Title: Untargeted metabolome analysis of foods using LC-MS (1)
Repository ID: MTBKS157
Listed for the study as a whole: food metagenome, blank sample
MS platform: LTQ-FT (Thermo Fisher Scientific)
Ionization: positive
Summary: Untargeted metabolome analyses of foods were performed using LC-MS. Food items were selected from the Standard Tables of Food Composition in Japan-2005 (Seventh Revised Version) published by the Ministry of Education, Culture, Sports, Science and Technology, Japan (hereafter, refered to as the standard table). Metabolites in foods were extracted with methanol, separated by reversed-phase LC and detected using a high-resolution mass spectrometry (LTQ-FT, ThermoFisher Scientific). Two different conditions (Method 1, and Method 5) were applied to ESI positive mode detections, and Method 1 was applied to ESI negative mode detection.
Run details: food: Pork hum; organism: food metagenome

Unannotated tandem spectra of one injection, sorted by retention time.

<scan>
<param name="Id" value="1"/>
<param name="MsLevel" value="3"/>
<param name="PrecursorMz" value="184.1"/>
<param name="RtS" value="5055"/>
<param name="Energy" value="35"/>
<peak_mz>124.9 86.1</peak_mz>
<i>100 46</i>
</scan>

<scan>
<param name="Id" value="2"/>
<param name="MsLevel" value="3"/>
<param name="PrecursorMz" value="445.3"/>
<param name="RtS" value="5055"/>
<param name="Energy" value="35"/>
<peak_mz>291.4 290.3</peak_mz>
<i>100 17</i>
</scan>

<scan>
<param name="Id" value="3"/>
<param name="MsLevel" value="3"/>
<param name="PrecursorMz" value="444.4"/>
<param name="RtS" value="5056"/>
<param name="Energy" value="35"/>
<peak_mz>291.4 290.3</peak_mz>
<i>32 100</i>
</scan>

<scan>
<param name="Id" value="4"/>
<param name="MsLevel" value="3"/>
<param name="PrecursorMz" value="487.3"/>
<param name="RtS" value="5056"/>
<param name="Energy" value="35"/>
<peak_mz>469.2 444.2 441.4 400.8 375.2 372.9 351.4 315.6 290.1 288.9 276.9 272.3 152.1</peak_mz>
<i>16 100 4 6 6 6 4 8 12 14 4 36 5</i>
</scan>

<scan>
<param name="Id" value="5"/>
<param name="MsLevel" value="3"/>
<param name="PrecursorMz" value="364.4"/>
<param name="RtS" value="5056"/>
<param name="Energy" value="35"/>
<peak_mz>346.4 328.6 264.3 227.4 192.3 187.2 182.3 173.2 162.2 153.2 145.1 134.9 122.0 119.3</peak_mz>
<i>45 25 35 19 15 31 18 19 17 17 100 51 29 45</i>
</scan>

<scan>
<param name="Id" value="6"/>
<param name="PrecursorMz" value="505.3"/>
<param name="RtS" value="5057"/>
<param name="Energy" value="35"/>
<peak_mz>487.9 487.1 486.3 444.1 364.4 363.4 346.4 188.1</peak_mz>
<i>3 100 11 5 61 9 7 3</i>
</scan>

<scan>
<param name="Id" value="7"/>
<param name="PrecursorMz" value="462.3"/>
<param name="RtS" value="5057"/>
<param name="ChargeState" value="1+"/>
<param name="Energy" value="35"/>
<peak_mz>445.3 444.3 309.4 308.5 291.4</peak_mz>
<i>100 14 25 7 5</i>
</scan>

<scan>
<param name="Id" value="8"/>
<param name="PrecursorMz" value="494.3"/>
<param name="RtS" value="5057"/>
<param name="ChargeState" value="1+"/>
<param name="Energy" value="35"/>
<peak_mz>476.4 184.1</peak_mz>
<i>100 19</i>
</scan>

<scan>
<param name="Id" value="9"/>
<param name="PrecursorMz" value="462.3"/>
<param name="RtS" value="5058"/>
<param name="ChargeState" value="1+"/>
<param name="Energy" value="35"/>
<peak_mz>446.3 445.5 444.4 421.2 310.4 309.5 308.5 292.5 248.9</peak_mz>
<i>100 66 8 3 7 20 7 4 4</i>
</scan>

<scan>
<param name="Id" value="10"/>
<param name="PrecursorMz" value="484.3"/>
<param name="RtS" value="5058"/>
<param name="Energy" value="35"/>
<peak_mz>475.1 467.3 466.5 460.0 449.2 441.2 438.7 423.4 411.3 370.9 368.4 353.4 322.0 241.2</peak_mz>
<i>27 8 49 45 9 100 27 31 15 11 11 26 18 9</i>
</scan>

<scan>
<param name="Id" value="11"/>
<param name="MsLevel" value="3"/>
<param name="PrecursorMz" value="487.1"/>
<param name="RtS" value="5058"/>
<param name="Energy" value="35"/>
<peak_mz>469.4 444.1 443.2 401.3 347.3 333.4 303.4 290.3 289.3 272.4 271.6 229.1 210.8 165.0</peak_mz>
<i>14 100 87 15 17 73 15 72 38 62 81 14 14 14</i>
</scan>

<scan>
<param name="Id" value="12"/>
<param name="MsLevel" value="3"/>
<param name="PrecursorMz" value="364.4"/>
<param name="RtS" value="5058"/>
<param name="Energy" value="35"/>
<peak_mz>346.4 294.3 290.5 276.5 272.5 248.3 216.2 191.0 183.0 177.3 162.4 135.1 115.0 113.0</peak_mz>
<i>84 33 34 55 68 36 100 58 40 43 22 26 26 26</i>
</scan>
